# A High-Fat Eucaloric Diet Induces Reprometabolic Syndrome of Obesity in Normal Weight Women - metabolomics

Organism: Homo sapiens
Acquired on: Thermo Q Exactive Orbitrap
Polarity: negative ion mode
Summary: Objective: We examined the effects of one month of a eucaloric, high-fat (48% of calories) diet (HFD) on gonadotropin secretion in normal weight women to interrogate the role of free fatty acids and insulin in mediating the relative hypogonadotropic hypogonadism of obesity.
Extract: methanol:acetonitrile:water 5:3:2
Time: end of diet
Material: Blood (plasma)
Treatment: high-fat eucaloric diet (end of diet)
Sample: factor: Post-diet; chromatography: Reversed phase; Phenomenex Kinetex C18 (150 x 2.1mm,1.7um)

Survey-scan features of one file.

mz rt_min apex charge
307.194 2.27 2.3e5 -
363.255 2.27 2.1e5 -
611.405 2.27 2.0e5 1
267.197 2.27 1.1e5 -
325.239 2.27 1.1e5 -
617.483 2.27 9.2e4 -
349.239 2.27 8.9e4 -
253.181 2.27 8.2e4 -
587.239 2.27 8.0e4 -
124.058 2.27 8.0e4 -
387.255 2.28 5.6e4 -
431.318 2.29 2.1e5 1
100.998 2.29 3.3e5 -
106.036 2.29 1.7e5 -
479.338 2.29 9.6e4 -
213.078 2.29 9.0e4 -
85.028 2.29 8.0e4 -
77.013 2.29 7.7e4 -
477.323 2.29 7.4e4 -
218.068 2.29 6.7e4 -
451.292 2.29 5.8e4 -
233.155 2.30 4.6e5 1
507.369 2.30 5.4e4 -
125.071 2.30 5.2e4 -
149.035 2.30 4.9e4 -
429.302 2.30 1.5e5 -
867.588 2.30 7.5e4 -
149.008 2.31 1.6e5 -
367.225 2.31 1.2e5 -
126.030 2.31 7.7e4 -
168.077 2.31 7.0e4 -
166.040 2.31 3.0e5 -
106.043 2.31 2.0e5 -
112.050 2.31 1.9e5 -
337.239 2.31 1.1e5 -
433.103 2.31 1.0e5 -
173.057 2.31 9.4e4 -
509.362 2.31 6.8e4 -
119.048 2.31 6.7e4 -
375.255 2.31 6.5e4 -
